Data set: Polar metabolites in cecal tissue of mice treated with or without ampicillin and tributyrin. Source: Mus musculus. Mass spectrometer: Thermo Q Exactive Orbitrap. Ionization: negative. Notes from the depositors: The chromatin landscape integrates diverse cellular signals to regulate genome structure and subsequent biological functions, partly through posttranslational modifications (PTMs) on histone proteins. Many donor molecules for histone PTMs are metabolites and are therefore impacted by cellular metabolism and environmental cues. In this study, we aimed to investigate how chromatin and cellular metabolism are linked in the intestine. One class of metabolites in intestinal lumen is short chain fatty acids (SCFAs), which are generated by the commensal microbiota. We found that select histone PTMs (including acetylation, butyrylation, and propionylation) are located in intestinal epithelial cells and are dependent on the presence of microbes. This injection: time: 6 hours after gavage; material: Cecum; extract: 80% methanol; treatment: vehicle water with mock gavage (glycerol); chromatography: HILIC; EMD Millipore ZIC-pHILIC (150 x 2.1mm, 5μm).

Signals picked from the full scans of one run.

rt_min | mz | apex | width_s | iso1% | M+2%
0.20 | 61.008 | 1.3e5 | 8 | - | -
0.20 | 94.005 | 5.3e4 | 12 | - | -
0.20 | 93.009 | 4.9e4 | 10 | - | -
0.24 | 61.008 | 1.7e5 | 14 | - | -
0.24 | 60.978 | 1.4e5 | 10 | - | -
0.27 | 72.972 | 1.8e5 | 6 | - | -
0.37 | 117.929 | 1.7e5 | 93 | - | -
0.40 | 61.008 | 1.9e5 | 8 | - | -
0.53 | 120.057 | 4.7e5 | 8 | - | -
0.53 | 65.998 | 4.5e5 | 8 | - | -
0.53 | 82.030 | 4.4e5 | 8 | - | -
0.53 | 131.036 | 3.9e5 | 8 | - | -
0.53 | 130.041 | 3.9e5 | 8 | - | -
0.53 | 118.041 | 3.6e5 | 8 | - | -
0.53 | 134.036 | 3.4e5 | 8 | - | -
0.53 | 69.009 | 3.1e5 | 8 | - | -
0.53 | 136.052 | 3.0e5 | 8 | - | -
0.53 | 157.052 | 3.0e5 | 8 | - | -
0.53 | 124.052 | 2.8e5 | 8 | - | -
0.53 | 147.068 | 2.6e5 | 8 | - | -
0.53 | 159.068 | 2.6e5 | 8 | - | -
0.53 | 163.063 | 2.6e5 | 8 | - | -
0.53 | 95.025 | 2.5e5 | 8 | - | -
0.53 | 150.067 | 2.5e5 | 8 | - | -
0.53 | 122.036 | 2.5e5 | 8 | - | -
0.53 | 148.052 | 2.5e5 | 8 | - | -
0.53 | 171.068 | 2.4e5 | 8 | - | -
0.53 | 108.020 | 2.4e5 | 8 | - | -
0.53 | 186.078 | 2.4e5 | 8 | - | -
0.53 | 90.010 | 2.4e5 | 8 | - | -
0.53 | 108.057 | 2.2e5 | 8 | - | -
0.53 | 138.067 | 2.0e5 | 8 | - | -
0.53 | 81.046 | 2.0e5 | 8 | - | -
0.53 | 105.046 | 1.9e5 | 8 | - | -
0.53 | 60.977 | 1.8e5 | 20 | - | -
0.53 | 96.057 | 1.8e5 | 8 | - | -
0.53 | 173.083 | 1.7e5 | 8 | - | -
0.53 | 134.072 | 1.6e5 | 8 | - | -
0.53 | 149.047 | 1.6e5 | 8 | - | -
0.53 | 93.009 | 1.6e5 | 8 | - | -
0.53 | 144.057 | 1.6e5 | 8 | - | -
0.53 | 116.025 | 1.5e5 | 8 | - | -
0.53 | 67.030 | 1.4e5 | 8 | - | -
0.53 | 175.062 | 1.4e5 | 8 | - | -
0.53 | 59.985 | 1.3e5 | 12 | - | -
0.53 | 198.078 | 1.2e5 | 8 | - | -
0.53 | 146.072 | 1.2e5 | 8 | - | -
0.53 | 135.068 | 1.2e5 | 8 | - | -
0.53 | 162.078 | 1.1e5 | 8 | - | -
0.53 | 121.041 | 1.0e5 | 8 | - | -
0.53 | 97.005 | 9.8e4 | 8 | - | -
0.53 | 94.005 | 9.6e4 | 8 | - | -
0.53 | 97.041 | 9.6e4 | 8 | - | -
0.53 | 94.041 | 8.9e4 | 8 | - | -
0.53 | 161.083 | 8.8e4 | 8 | - | -
0.53 | 189.078 | 8.0e4 | 8 | - | -
0.53 | 117.020 | 6.0e4 | 6 | - | -
0.53 | 147.030 | 5.3e4 | 18 | - | -
0.53 | 100.041 | 4.7e4 | 12 | - | -
0.53 | 146.036 | 4.3e4 | 30 | - | -
0.53 | 112.040 | 4.3e4 | 14 | - | -
0.57 | 60.931 | 4.9e4 | 28 | - | -
0.66 | 82.041 | 4.7e5 | 16 | - | -
0.66 | 66.010 | 1.8e5 | 8 | - | -
0.66 | 93.009 | 5.8e4 | 6 | - | -
0.70 | 60.962 | 4.8e4 | 22 | - | -
0.73 | 72.980 | 1.7e5 | 6 | - | -
0.76 | 60.977 | 1.8e5 | 16 | - | -
0.76 | 61.009 | 1.3e5 | 8 | - | -
0.76 | 61.008 | 8.5e4 | 12 | - | -
0.80 | 93.009 | 7.1e4 | 10 | - | -
0.83 | 72.981 | 1.8e5 | 12 | - | -
0.86 | 91.030 | 4.0e5 | 12 | - | -
0.86 | 122.036 | 1.5e5 | 10 | - | -
0.86 | 137.036 | 9.0e4 | 14 | - | -
0.86 | 175.063 | 7.4e4 | 16 | - | -
0.86 | 108.040 | 7.0e4 | 10 | - | -
0.86 | 123.020 | 6.7e4 | 26 | - | -
0.86 | 116.025 | 6.1e4 | 12 | - | -
0.86 | 152.047 | 5.6e4 | 10 | - | -
0.96 | 61.008 | 1.7e5 | 8 | - | -
1.00 | 98.025 | 1.1e5 | 96 | - | -
1.00 | 175.062 | 6.7e4 | 6 | - | -
1.00 | 94.005 | 6.6e4 | 8 | - | -
1.00 | 173.047 | 6.0e4 | 8 | - | -
1.00 | 97.005 | 5.0e4 | 28 | - | -
1.00 | 185.083 | 5.0e4 | 16 | - | -
1.03 | 61.024 | 4.3e4 | 53 | - | -
1.06 | 111.009 | 4.8e4 | 53 | - | -
1.09 | 72.983 | 1.9e5 | 22 | - | -
1.09 | 60.978 | 1.5e5 | 8 | - | -
1.16 | 66.010 | 1.9e5 | 8 | - | -
1.16 | 84.020 | 7.0e4 | 8 | - | -
1.16 | 94.041 | 5.0e4 | 10 | - | -
1.19 | 61.008 | 1.7e5 | 6 | - | -
1.19 | 93.009 | 5.7e4 | 10 | - | -
1.23 | 111.009 | 4.8e4 | 16 | - | -
1.29 | 72.985 | 1.7e5 | 18 | - | -
1.33 | 91.030 | 4.6e5 | 32 | - | -
1.33 | 121.052 | 4.0e5 | 12 | - | -
1.33 | 120.057 | 3.2e5 | 32 | - | -
1.33 | 133.052 | 3.1e5 | 20 | - | -
1.33 | 130.041 | 2.7e5 | 28 | - | -
1.33 | 131.036 | 2.6e5 | 12 | - | -
1.33 | 147.068 | 2.4e5 | 20 | - | -
1.33 | 136.052 | 2.2e5 | 22 | - | -
1.33 | 157.052 | 2.0e5 | 18 | - | -
1.33 | 122.036 | 1.9e5 | 16 | - | -
1.33 | 159.068 | 1.8e5 | 20 | - | -
1.33 | 90.010 | 1.8e5 | 8 | - | -
1.33 | 186.078 | 1.7e5 | 20 | - | -
1.33 | 60.978 | 1.7e5 | 6 | - | -
1.33 | 163.063 | 1.7e5 | 12 | - | -
1.33 | 96.057 | 1.5e5 | 16 | - | -
1.33 | 116.025 | 1.2e5 | 12 | - | -
1.33 | 134.072 | 1.2e5 | 32 | - | -
1.33 | 172.063 | 1.2e5 | 12 | - | -
1.33 | 107.038 | 1.1e5 | 12 | - | -
1.33 | 146.072 | 1.0e5 | 12 | - | -
1.33 | 149.047 | 1.0e5 | 22 | - | -
1.33 | 104.026 | 8.5e4 | 24 | - | -
1.33 | 177.078 | 8.4e4 | 12 | - | -
1.33 | 135.068 | 8.3e4 | 20 | - | -
1.33 | 161.083 | 7.4e4 | 30 | - | -
1.33 | 189.078 | 6.9e4 | 22 | - | -
1.33 | 108.040 | 6.2e4 | 12 | - | -
1.33 | 117.020 | 5.8e4 | 8 | - | -
1.33 | 116.934 | 5.5e4 | 116 | - | -
1.33 | 200.094 | 5.4e4 | 26 | - | -
1.33 | 119.025 | 5.4e4 | 26 | - | -
1.33 | 146.036 | 5.2e4 | 20 | - | -
1.33 | 135.056 | 4.5e4 | 18 | - | -
1.33 | 120.020 | 4.4e4 | 28 | - | -
1.36 | 61.008 | 1.7e5 | 10 | - | -
1.39 | 68.014 | 2.7e5 | 40 | - | -
1.39 | 137.036 | 8.2e4 | 36 | - | -
1.39 | 74.025 | 7.7e4 | 52 | - | -
1.39 | 94.005 | 7.2e4 | 20 | - | -
1.39 | 123.020 | 6.2e4 | 34 | - | -
1.39 | 93.009 | 5.5e4 | 6 | - | -
1.39 | 138.031 | 5.2e4 | 16 | - | -
1.39 | 113.036 | 5.2e4 | 58 | - | -
1.39 | 166.062 | 4.6e4 | 24 | - | -
1.39 | 191.057 | 4.3e4 | 26 | - | -
1.42 | 128.010 | 2.7e5 | 55 | - | -
1.42 | 60.977 | 1.7e5 | 20 | - | -
1.46 | 170.021 | 1.6e5 | 57 | - | -
1.46 | 149.994 | 8.3e4 | 14 | - | -
1.52 | 93.009 | 8.7e4 | 12 | - | -
1.52 | 60.931 | 5.4e4 | 8 | - | -
1.52 | 198.078 | 5.2e4 | 14 | - | -
1.52 | 97.004 | 5.1e4 | 18 | - | -
1.52 | 100.004 | 4.8e4 | 119 | - | -
1.52 | 135.031 | 4.4e4 | 14 | - | -
1.56 | 72.987 | 1.6e5 | 10 | - | -
1.56 | 122.036 | 1.2e5 | 14 | - | -
1.56 | 173.047 | 4.3e4 | 26 | - | -
1.69 | 72.987 | 1.6e5 | 15 | - | -
1.69 | 111.009 | 4.7e4 | 8 | - | -
1.72 | 60.978 | 1.5e5 | 14 | - | -
1.72 | 114.056 | 6.3e4 | 23 | - | -
1.75 | 61.008 | 1.6e5 | 8 | - | -
1.82 | 105.046 | 1.4e5 | 22 | - | -
1.82 | 61.008 | 1.4e5 | 7 | - | -
1.82 | 163.063 | 1.2e5 | 13 | - | -
1.82 | 134.895 | 1.0e5 | 20 | - | -
1.82 | 114.020 | 9.5e4 | 86 | - | -
1.82 | 93.010 | 8.8e4 | 13 | - | -
1.82 | 144.057 | 8.4e4 | 13 | - | -
1.82 | 162.078 | 5.5e4 | 15 | - | -
1.82 | 158.047 | 5.0e4 | 8 | - | -
1.82 | 84.020 | 5.0e4 | 9 | - | -
1.82 | 166.062 | 4.9e4 | 9 | - | -
1.82 | 108.040 | 4.7e4 | 19 | - | -
1.82 | 173.047 | 4.6e4 | 15 | - | -
1.82 | 150.031 | 4.5e4 | 15 | - | -
1.85 | 479.356 | 9.9e4 | 11 | - | -
1.85 | 812.558 | 9.5e4 | 9 | - | -
1.85 | 832.515 | 7.9e4 | 15 | - | -
1.85 | 637.306 | 7.3e4 | 13 | - | -
1.85 | 853.545 | 5.6e4 | 11 | - | -
1.85 | 713.469 | 5.0e4 | 6 | - | -
1.88 | 673.482 | 3.3e5 | 13 | 62 | -
1.88 | 834.530 | 2.1e5 | 9 | 31 | -
1.88 | 808.515 | 2.1e5 | 13 | - | -
1.88 | 804.555 | 2.0e5 | 13 | - | -
1.88 | 836.545 | 1.9e5 | 13 | 43 | -
1.88 | 735.534 | 1.7e5 | 9 | - | -
1.88 | 498.930 | 1.4e5 | 13 | - | -
1.88 | 707.503 | 1.3e5 | 11 | - | -
1.88 | 698.485 | 1.3e5 | 11 | - | -
1.88 | 830.572 | 1.1e5 | 7 | - | -
1.88 | 687.497 | 1.1e5 | 9 | 29 | -
1.88 | 671.466 | 9.7e4 | 11 | - | -
1.88 | 711.533 | 9.5e4 | 11 | - | -
1.88 | 786.541 | 9.5e4 | 15 | - | -
1.88 | 493.372 | 8.7e4 | 7 | - | -
1.88 | 816.553 | 8.7e4 | 13 | - | -
1.88 | 828.547 | 8.3e4 | 6 | - | -
1.88 | 814.575 | 7.9e4 | 11 | - | -
1.88 | 661.438 | 7.6e4 | 11 | - | -
1.88 | 709.518 | 7.4e4 | 9 | - | -
1.88 | 713.513 | 7.4e4 | 9 | - | -
1.88 | 715.527 | 6.9e4 | 11 | - | -
1.88 | 815.578 | 6.8e4 | 9 | - | -
1.88 | 683.502 | 6.4e4 | 9 | - | -
1.88 | 789.471 | 6.4e4 | 7 | - | -
1.88 | 528.308 | 6.1e4 | 7 | - | -
1.88 | 451.326 | 6.0e4 | 7 | - | -
1.88 | 695.469 | 4.3e4 | 9 | - | -
1.91 | 422.230 | 7.9e4 | 13 | - | -
1.92 | 774.508 | 4.2e5 | 13 | - | -
1.92 | 802.539 | 3.6e5 | 13 | 41 | -
1.92 | 779.544 | 3.5e5 | 25 | - | -
1.92 | 754.540 | 3.2e5 | 27 | 28 | 18
1.92 | 721.482 | 3.0e5 | 9 | 38 | -
1.92 | 770.536 | 2.2e5 | 15 | - | -
1.92 | 493.336 | 2.1e5 | 11 | - | -
1.92 | 800.521 | 1.7e5 | 13 | 51 | -
1.92 | 491.320 | 1.7e5 | 16 | - | -
1.92 | 766.503 | 1.7e5 | 15 | - | -
1.92 | 790.504 | 1.6e5 | 18 | - | -
1.92 | 494.339 | 1.3e5 | 9 | - | -
1.92 | 852.539 | 1.3e5 | 13 | - | -
1.92 | 805.619 | 1.1e5 | 9 | 56 | -
1.92 | 735.578 | 1.0e5 | 9 | - | -
1.92 | 685.516 | 1.0e5 | 15 | - | -
1.92 | 825.562 | 9.1e4 | 9 | - | -
1.92 | 789.527 | 8.5e4 | 11 | - | -
1.92 | 705.492 | 7.6e4 | 6 | - | -
1.92 | 507.369 | 7.4e4 | 15 | - | -
1.92 | 806.503 | 7.3e4 | 9 | - | -
1.92 | 685.483 | 7.3e4 | 13 | - | -
1.92 | 805.504 | 7.0e4 | 11 | - | -
1.92 | 849.565 | 6.9e4 | 11 | - | -
1.92 | 860.544 | 6.3e4 | 9 | - | -
1.92 | 784.552 | 6.0e4 | 9 | - | -
1.92 | 714.514 | 5.7e4 | 9 | - | -
1.92 | 853.503 | 4.8e4 | 11 | - | -
1.94 | 60.977 | 1.4e5 | 7 | - | -
1.95 | 763.609 | 2.9e5 | 13 | 54 | -
1.95 | 761.592 | 2.5e5 | 11 | 58 | -
1.95 | 789.624 | 2.4e5 | 9 | 37 | -
1.95 | 787.609 | 2.3e5 | 11 | 58 | -
1.95 | 792.520 | 2.2e5 | 13 | - | -
1.95 | 721.578 | 1.9e5 | 16 | - | -
1.95 | 779.604 | 1.5e5 | 7 | - | -
1.95 | 768.520 | 1.4e5 | 13 | - | -
1.95 | 808.551 | 1.4e5 | 11 | - | -
1.95 | 785.593 | 1.3e5 | 9 | - | -
1.95 | 527.304 | 1.2e5 | 15 | - | -
1.95 | 653.463 | 1.1e5 | 13 | - | -
1.95 | 505.299 | 9.1e4 | 7 | - | -
1.95 | 508.318 | 8.7e4 | 9 | - | -
1.95 | 803.605 | 8.4e4 | 7 | - | -
1.95 | 805.558 | 8.1e4 | 9 | - | -
1.95 | 777.590 | 8.0e4 | 9 | - | -
1.95 | 804.521 | 7.1e4 | 11 | - | -
1.95 | 754.509 | 6.6e4 | 9 | - | -
1.95 | 647.466 | 5.8e4 | 11 | - | -
1.97 | 381.337 | 2.5e5 | 9 | 28 | -
1.97 | 61.008 | 1.3e5 | 9 | - | -
1.97 | 93.009 | 1.0e5 | 9 | - | -
1.97 | 149.994 | 8.2e4 | 25 | - | -
1.97 | 383.353 | 7.6e4 | 7 | - | -
1.97 | 189.078 | 5.3e4 | 6 | - | -
1.97 | 99.009 | 4.7e4 | 88 | - | -
1.97 | 191.057 | 4.5e4 | 7 | - | -
1.97 | 369.337 | 4.5e4 | 7 | - | -
1.97 | 96.960 | 4.5e4 | 7 | - | -
1.98 | 439.379 | 2.7e5 | 11 | 26 | -
1.98 | 575.469 | 1.6e5 | 13 | - | -
1.98 | 480.287 | 1.5e5 | 13 | - | -
1.98 | 477.286 | 1.4e5 | 11 | - | -
1.98 | 737.594 | 1.4e5 | 9 | 59 | -
1.98 | 573.454 | 1.3e5 | 13 | - | -
1.98 | 713.269 | 1.3e5 | 7 | - | -
1.98 | 451.380 | 1.2e5 | 9 | - | -
1.98 | 827.476 | 1.1e5 | 7 | - | -
1.98 | 825.606 | 1.0e5 | 7 | - | -
1.98 | 759.581 | 9.5e4 | 7 | - | -
1.98 | 782.540 | 7.5e4 | 11 | - | -
1.98 | 467.410 | 6.8e4 | 9 | - | -
1.98 | 762.508 | 4.7e4 | 11 | - | -
2.00 | 421.227 | 2.9e5 | 18 | - | -
2.00 | 249.150 | 7.3e4 | 7 | - | -
2.00 | 239.067 | 5.7e4 | 7 | - | -
2.01 | 547.273 | 1.9e5 | 16 | - | -
2.01 | 549.452 | 1.7e5 | 11 | - | -
2.01 | 453.395 | 1.6e5 | 11 | - | -
2.01 | 505.317 | 6.8e4 | 9 | - | -
2.01 | 715.491 | 6.4e4 | 11 | - | -
2.03 | 250.145 | 2.2e5 | 13 | - | -
2.04 | 637.505 | 4.1e5 | 11 | - | -
2.04 | 665.356 | 3.3e5 | 7 | - | -
2.04 | 530.935 | 1.5e5 | 7 | - | -
2.04 | 651.484 | 1.4e5 | 11 | - | -
2.04 | 681.531 | 1.2e5 | 7 | - | -
2.06 | 66.010 | 4.6e5 | 5 | - | -
2.06 | 92.026 | 4.6e5 | 24 | - | -
2.06 | 91.030 | 4.1e5 | 14 | - | -
2.06 | 353.200 | 3.9e5 | 11 | - | -
2.06 | 120.057 | 3.6e5 | 7 | - | -
2.06 | 133.052 | 3.1e5 | 12 | - | -
2.06 | 99.020 | 2.9e5 | 24 | - | -
2.06 | 121.052 | 2.7e5 | 9 | - | -
2.06 | 323.190 | 2.7e5 | 9 | - | -
2.06 | 79.957 | 2.5e5 | 11 | - | -
2.06 | 130.041 | 2.5e5 | 13 | - | -
2.06 | 107.025 | 2.3e5 | 11 | - | -
2.06 | 131.036 | 2.2e5 | 7 | - | -
2.06 | 118.041 | 2.2e5 | 26 | - | -
2.06 | 337.205 | 2.2e5 | 13 | - | -
2.06 | 96.057 | 2.0e5 | 7 | - | -
2.06 | 108.057 | 1.9e5 | 7 | - | -
2.06 | 159.068 | 1.9e5 | 11 | - | -
2.06 | 93.010 | 1.6e5 | 7 | - | -
2.06 | 397.226 | 1.5e5 | 11 | - | -
2.06 | 171.068 | 1.4e5 | 7 | - | -
2.06 | 353.216 | 1.3e5 | 16 | - | -
2.06 | 94.005 | 1.3e5 | 5 | - | -
2.06 | 198.078 | 9.6e4 | 7 | - | -
2.06 | 173.083 | 8.5e4 | 24 | - | -
2.06 | 395.245 | 7.7e4 | 5 | - | -
2.06 | 367.231 | 6.0e4 | 14 | - | -
2.07 | 689.537 | 4.2e5 | 11 | 49 | -
2.07 | 693.496 | 3.7e5 | 11 | - | -
2.07 | 677.501 | 3.6e5 | 9 | - | -
2.07 | 679.516 | 3.5e5 | 11 | - | -
2.07 | 669.496 | 3.2e5 | 11 | - | -
2.07 | 509.330 | 3.0e5 | 20 | 29 | -
2.07 | 847.444 | 2.8e5 | 7 | 56 | -
2.07 | 653.501 | 2.3e5 | 11 | - | -
2.07 | 665.535 | 2.1e5 | 7 | - | -
2.07 | 498.970 | 2.0e5 | 9 | - | -
2.07 | 647.490 | 1.9e5 | 11 | - | -
2.07 | 496.973 | 1.8e5 | 9 | - | -
2.07 | 585.329 | 1.7e5 | 9 | - | -
2.07 | 495.315 | 1.7e5 | 13 | - | -
2.07 | 469.284 | 1.6e5 | 9 | - | -
2.07 | 727.442 | 1.2e5 | 7 | - | -
2.07 | 687.523 | 1.2e5 | 7 | - | -
2.07 | 511.309 | 1.2e5 | 11 | - | -
2.09 | 303.200 | 4.5e5 | 9 | - | -
2.09 | 279.127 | 4.2e5 | 9 | - | -
2.09 | 410.237 | 3.9e5 | 9 | - | -
2.09 | 321.211 | 2.4e5 | 12 | - | -
2.09 | 363.222 | 2.2e5 | 7 | - | -
2.09 | 183.012 | 2.2e5 | 9 | - | -
2.09 | 315.137 | 2.0e5 | 13 | - | -
2.09 | 313.078 | 1.8e5 | 18 | - | -
2.09 | 59.013 | 1.6e5 | 7 | - | -
2.09 | 349.205 | 1.6e5 | 11 | - | -
2.09 | 148.052 | 1.5e5 | 5 | - | -
2.09 | 381.232 | 1.5e5 | 9 | - | -
2.09 | 359.237 | 1.4e5 | 7 | - | -
2.09 | 209.085 | 1.3e5 | 9 | - | -
2.09 | 79.956 | 1.2e5 | 7 | - | -
2.09 | 61.008 | 1.2e5 | 25 | - | -
2.09 | 146.072 | 9.1e4 | 22 | - | -
2.09 | 351.221 | 9.1e4 | 7 | - | -
2.09 | 434.237 | 8.8e4 | 9 | - | -
2.09 | 355.195 | 8.5e4 | 7 | - | -
2.10 | 497.295 | 4.6e5 | 11 | - | -
2.10 | 476.342 | 4.5e5 | 9 | - | -
2.10 | 521.294 | 4.2e5 | 11 | - | -
2.10 | 509.257 | 3.5e5 | 9 | - | -
2.10 | 472.347 | 3.5e5 | 9 | 40 | -
2.10 | 523.364 | 3.3e5 | 11 | - | -
2.10 | 444.316 | 3.1e5 | 9 | - | -
2.10 | 460.347 | 2.9e5 | 7 | - | -
2.10 | 507.315 | 2.5e5 | 16 | - | -
2.10 | 533.258 | 2.4e5 | 12 | - | -
2.10 | 597.272 | 2.3e5 | 12 | - | -
2.10 | 709.490 | 2.3e5 | 7 | - | -
2.10 | 663.358 | 2.1e5 | 9 | - | -
2.10 | 667.480 | 2.1e5 | 11 | - | -
2.10 | 566.353 | 1.8e5 | 9 | - | -
2.10 | 532.931 | 1.7e5 | 9 | - | -
2.10 | 523.310 | 1.7e5 | 7 | - | -
2.10 | 638.508 | 1.7e5 | 11 | - | -
2.10 | 519.279 | 1.7e5 | 12 | - | -
2.10 | 455.267 | 1.0e5 | 7 | - | -
2.12 | 386.237 | 4.4e5 | 11 | 27 | -
2.12 | 389.291 | 2.4e5 | 14 | - | -
2.12 | 355.322 | 2.3e5 | 5 | - | -
2.12 | 418.317 | 1.8e5 | 16 | - | -
2.12 | 348.221 | 1.6e5 | 7 | - | -
2.12 | 402.294 | 1.4e5 | 9 | - | -
2.12 | 339.327 | 1.4e5 | 12 | - | -
2.12 | 285.223 | 1.3e5 | 9 | - | -
2.12 | 365.342 | 1.2e5 | 12 | - | -
2.12 | 401.255 | 1.1e5 | 9 | - | -
2.12 | 336.327 | 1.1e5 | 9 | - | -
2.12 | 170.997 | 1.1e5 | 7 | - | -
2.13 | 525.380 | 4.6e5 | 12 | 39 | -
2.13 | 743.488 | 4.6e5 | 5 | - | -
2.13 | 823.544 | 4.0e5 | 22 | - | -
2.13 | 438.270 | 4.0e5 | 9 | - | -
2.13 | 655.149 | 3.9e5 | 12 | - | -
